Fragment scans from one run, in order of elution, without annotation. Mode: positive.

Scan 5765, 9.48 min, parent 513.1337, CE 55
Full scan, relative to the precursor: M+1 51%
56.9656,55 171.9918,18 178.0779,32 179.0858,56 180.0891,5 190.0025,100 192.0335,8 208.0130,24 213.0184,17 238.0389,4 273.0431,5

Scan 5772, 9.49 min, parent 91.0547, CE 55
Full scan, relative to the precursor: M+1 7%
65.0394,16 91.0548,100

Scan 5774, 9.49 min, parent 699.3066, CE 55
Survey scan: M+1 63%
93.0705,5 121.0652,40 178.0779,46 179.0858,100 180.0891,8

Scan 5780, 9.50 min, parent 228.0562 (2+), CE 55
70.0659,10 86.0971,11 95.0498,5 107.0496,27 116.0709,12 121.0651,8 150.9846,5 160.0190,4 162.9842,5 165.0000,9 165.0700,11 176.0137,8 178.0779,64 178.9796,5 179.0859,100 180.0892,16 180.9949,7 194.9745,4 196.9896,8 204.0087,10 210.0216,5

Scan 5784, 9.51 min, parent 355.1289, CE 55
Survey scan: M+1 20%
178.0779,36 179.0858,100 180.0892,8

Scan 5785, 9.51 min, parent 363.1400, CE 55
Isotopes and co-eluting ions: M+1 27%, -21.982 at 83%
65.9466,11 121.0652,12 122.0683,16 142.0653,10 143.0120,8 143.0733,17 148.1689,8 165.0702,100 178.0779,64 179.0866,97 180.0897,59 181.0923,19 239.0156,9 304.8630,41 304.8838,23

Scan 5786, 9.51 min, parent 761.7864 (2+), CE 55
121.0652,23 178.0779,44 179.0859,100 180.0891,15 215.0494,10 216.0335,12 234.0441,6 241.0536,6 253.0539,7 261.0551,7 262.0392,6 271.0641,6 273.0436,9 287.0343,5 305.0445,4

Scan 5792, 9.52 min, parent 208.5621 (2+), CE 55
107.0496,11 152.0621,5 153.0701,34 178.0780,30 179.0862,40 180.0890,8 181.0650,100 192.0334,8 203.5514,5 203.5631,4 304.8802,4

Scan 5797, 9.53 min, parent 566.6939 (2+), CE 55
165.0701,7 178.0779,60 179.0859,100 180.0892,13 210.0216,10 236.0009,6 304.8756,5

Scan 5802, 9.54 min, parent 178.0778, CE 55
152.0621,1 176.0622,1 178.0776,100

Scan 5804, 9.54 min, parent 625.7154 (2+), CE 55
102.0919,5 121.0652,14 146.0604,5 178.0779,51 179.0859,100 180.0891,12 188.0708,4 192.0334,4 215.0494,16 216.0336,25 218.0490,6 233.0601,5 234.0441,13 259.0392,6 261.0549,10 262.0391,10 287.0343,7 305.0449,7

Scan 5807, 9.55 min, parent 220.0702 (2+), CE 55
174.0247,8 178.0779,58 179.0859,100 180.0891,16 183.0329,8 192.0334,80 193.0369,7 194.0491,12 201.0439,5 210.0439,31 212.0599,8

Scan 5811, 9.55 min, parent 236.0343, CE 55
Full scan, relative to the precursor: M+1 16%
56.9656,100 57.0708,5 67.0553,4 91.0549,6 110.0605,5 171.9919,13 178.0780,13 179.0860,26 186.0441,5 190.0025,67 193.1343,7 208.0128,15 213.0194,11 217.1338,14

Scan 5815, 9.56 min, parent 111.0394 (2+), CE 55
56.6632,19 57.3319,17 58.7491,18 60.9516,19 62.9967,22 63.2789,19 68.5300,19 68.6202,17 69.0706,31 71.2947,19 71.3279,18 74.4017,19 74.4378,18 80.9947,22 84.5946,21 96.5315,50 98.8213,18 105.0035,21 105.5365,40 124.9467,18 124.9525,22 153.5491,20 156.0630,20 165.2169,17 203.7996,100

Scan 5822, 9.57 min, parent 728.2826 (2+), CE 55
121.0651,23 178.0779,50 179.0858,100 180.0891,14 190.0026,4 192.0334,5 192.0545,5 194.0491,13 212.0596,7 241.0537,13 253.0538,10 271.0644,10 273.0435,14

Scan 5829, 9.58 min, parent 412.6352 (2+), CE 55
121.0651,5 133.0763,4 174.0229,5 178.0779,58 179.0858,100 180.0891,12 192.0332,12 206.0489,4 215.0495,10 216.0337,4 217.0652,8 233.0592,4 261.0551,17 279.0656,6

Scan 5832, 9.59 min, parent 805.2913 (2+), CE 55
121.0651,21 146.0601,7 178.0779,50 179.0858,100 180.0891,15 188.0707,5 215.0493,20 216.0334,31 218.0491,8 233.0598,8 234.0439,17 241.0537,4 259.0393,10 261.0549,12 262.0389,15 273.0434,5 280.0493,5 287.0338,12 305.0444,10

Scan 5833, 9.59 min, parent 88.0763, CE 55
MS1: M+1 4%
70.0659,1 72.0450,1 74.0263,1 88.0763,100

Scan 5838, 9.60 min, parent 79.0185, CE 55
50.2067,61 53.0394,100 55.0287,63 56.9656,94 65.6239,78 65.6279,71 68.2155,59 68.2446,60 68.2581,75 70.7247,67 77.1513,54

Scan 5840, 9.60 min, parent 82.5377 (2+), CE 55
52.7972,4 55.0551,29 56.0503,5 56.9656,100 57.8803,5 58.4246,5 65.5976,4 67.5107,20 71.0279,6 71.0298,24 71.0418,5 71.0634,6 71.0832,4 76.5159,13 76.6783,5 79.0186,11 80.0352,12 80.6116,4 82.5378,10 84.3986,4 100.0249,16 100.3962,4 103.4873,4 113.0544,4 162.4553,5

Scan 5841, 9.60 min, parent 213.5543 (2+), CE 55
56.9656,33 84.9604,6 107.0495,6 178.0779,98 179.0861,100 180.0890,17 190.0026,7 204.0334,22 207.9754,5 222.0439,74 223.0473,5 240.0545,10 245.0599,7

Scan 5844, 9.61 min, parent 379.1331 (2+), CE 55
178.0778,71 179.0858,100 180.0891,14 192.0333,27 194.0490,48 210.0439,13 212.0595,23 235.0753,5 238.0388,5 241.0535,6 273.0435,6

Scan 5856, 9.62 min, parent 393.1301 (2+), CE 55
56.9656,17 121.0651,4 165.0701,5 176.0384,6 178.0542,11 178.0779,60 179.0858,100 180.0890,13 196.0649,5 203.5388,4 222.0439,20 240.0546,8 241.0540,6 273.0433,8

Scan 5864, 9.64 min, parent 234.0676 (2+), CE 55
56.9656,16 91.0548,11 98.0606,6 178.0779,66 179.0859,100 180.0891,16 204.0334,25 222.0439,73 223.0474,6 240.0544,9 245.0601,8

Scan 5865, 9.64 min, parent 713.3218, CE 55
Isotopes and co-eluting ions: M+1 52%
70.0659,4 93.0705,4 121.0651,38 178.0778,41 179.0857,100 180.0890,7

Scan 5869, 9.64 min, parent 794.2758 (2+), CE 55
120.0811,34 165.0700,4 176.0384,5 177.0225,18 178.0779,52 179.0857,100 180.0891,14 195.0331,6 220.0283,12 222.0440,8 241.0535,17 248.0232,8 253.0538,8 255.0330,6 259.0644,5 266.0337,10 271.0642,7 273.0435,16 426.1015,5

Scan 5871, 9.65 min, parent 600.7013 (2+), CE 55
120.0810,31 176.0384,5 177.0224,15 178.0778,52 179.0857,100 180.0890,12 195.0329,7 220.0282,11 222.0439,8 241.0535,17 248.0231,6 253.0536,8 255.0328,6 259.0643,5 266.0337,10 271.0641,7 273.0435,17

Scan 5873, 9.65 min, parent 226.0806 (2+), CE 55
56.9656,67 57.0708,7 58.0660,6 67.0551,7 68.3169,7 69.0707,20 77.3368,8 79.0551,7 81.0707,7 84.0815,9 86.0971,10 91.0549,8 93.0706,11 94.0739,12 95.0862,12 107.1530,6 121.0656,7 134.0971,9 165.0703,12 176.0140,7 178.0780,77 179.0859,100 180.0893,23 181.0654,6 204.0336,32 206.0663,35 206.0840,12 206.3445,15 206.3549,6 207.0924,9 222.0439,91 240.0547,18 241.0161,9 245.0600,13 251.0153,8 304.8701,12

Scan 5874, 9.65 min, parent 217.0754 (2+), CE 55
56.9656,37 158.0490,7 160.0647,9 170.0491,6 178.0778,55 179.0858,100 180.0890,16 188.0596,10

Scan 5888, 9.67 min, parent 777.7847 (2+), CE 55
120.0811,30 121.0844,5 176.0385,4 177.0226,12 178.0780,49 179.0859,100 180.0892,20 195.0332,5 220.0283,7 222.0440,5 241.0537,17 248.0234,5 253.0538,10 255.0331,6 259.0644,4 266.0339,9 271.0644,8 273.0436,15

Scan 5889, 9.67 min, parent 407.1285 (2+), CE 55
56.9657,8 165.0703,9 177.0226,11 178.0780,68 179.0860,100 180.0891,15 195.0330,5 220.0284,7 222.0441,8 241.0535,10 255.0331,4 266.0337,4 273.0437,11

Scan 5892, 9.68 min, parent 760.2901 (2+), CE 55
120.0811,16 177.0225,7 178.0779,49 179.0858,100 180.0891,11 189.0438,7 220.0284,6 241.0538,16 253.0539,13 255.0329,5 259.0646,5 266.0342,5 271.0644,12 273.0436,17

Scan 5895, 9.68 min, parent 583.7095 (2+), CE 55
120.0811,17 177.0224,9 178.0779,48 179.0859,100 180.0891,11 189.0437,5 195.0333,4 220.0283,6 222.0440,5 241.0537,15 253.0538,10 255.0330,5 259.0645,5 266.0341,5 271.0644,10 273.0436,16

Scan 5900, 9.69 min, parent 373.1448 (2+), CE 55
56.9656,7 88.0764,6 178.0779,60 179.0859,100 180.0891,17 189.0437,10 207.0544,6 241.0536,12 253.0538,7 255.0331,5 259.0645,5 271.0644,8 273.0435,14

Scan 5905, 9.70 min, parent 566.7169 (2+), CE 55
86.0970,5 120.0811,9 177.0224,4 178.0779,47 179.0858,100 180.0890,11 189.0436,12 207.0542,5 241.0537,15 253.0537,11 255.0329,6 259.0644,4 271.0643,12 273.0435,17

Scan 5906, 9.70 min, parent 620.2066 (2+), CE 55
120.0811,15 146.0602,13 177.0226,11 178.0779,51 179.0858,100 180.0892,10 188.0708,9 195.0330,4 215.0492,8 216.0335,11 220.0282,8 234.0440,5 241.0535,10 253.0537,4 261.0548,5 262.0390,6 266.0339,5 273.0436,11

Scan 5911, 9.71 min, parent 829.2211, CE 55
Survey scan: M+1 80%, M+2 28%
165.0701,100 166.0789,17 178.0779,18 179.0858,56 180.0892,4 181.0650,6 217.9901,8 223.0206,8 239.0155,42 252.9948,4 255.0105,13 264.0109,8 268.9899,30 269.0259,30 271.0055,10 287.0001,10 292.0060,4 292.0424,6 313.0674,5 325.0678,7

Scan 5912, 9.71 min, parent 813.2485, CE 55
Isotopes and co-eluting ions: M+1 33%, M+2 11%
56.9656,59 120.0811,9 146.0602,8 149.0276,5 167.0381,12 176.0386,9 177.0225,92 178.0779,40 179.0858,56 195.0331,46 202.0177,11 204.0334,5 216.0336,6 218.0490,8 220.0283,48 222.0440,9 223.0280,18 223.0433,13 238.0388,5 241.0388,12 241.0535,94 242.0573,6 243.0445,8 248.0232,16 253.0538,25 255.0330,34 259.0644,28 264.0697,8 266.0338,26 271.0270,9 271.0643,24 273.0435,100 274.0470,5 291.0541,19 296.0598,9

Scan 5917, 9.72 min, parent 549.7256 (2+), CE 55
86.0971,6 116.0710,6 178.0779,36 179.0858,100 180.0891,8 189.0437,9 207.0543,4 241.0538,9 253.0539,8 271.0644,9 273.0436,11

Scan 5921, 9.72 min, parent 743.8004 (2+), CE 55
120.0811,12 178.0779,46 179.0859,100 180.0892,20 189.0437,12 207.0539,4 241.0537,15 253.0538,13 255.0332,6 259.0644,4 271.0643,14 273.0436,17 410.1278,5

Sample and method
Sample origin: Bacteroides fragilis
MS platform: Thermo Q-Exactive HF
Study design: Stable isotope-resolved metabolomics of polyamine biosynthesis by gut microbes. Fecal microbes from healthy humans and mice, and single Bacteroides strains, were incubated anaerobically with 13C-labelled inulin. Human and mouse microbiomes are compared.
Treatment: 13C-labelled inulin tracer
Material: microbial cells
Method: Fmoc-derivatization-LC-HRMS
Strain: ATCC 25285
Time: 24 h
Project: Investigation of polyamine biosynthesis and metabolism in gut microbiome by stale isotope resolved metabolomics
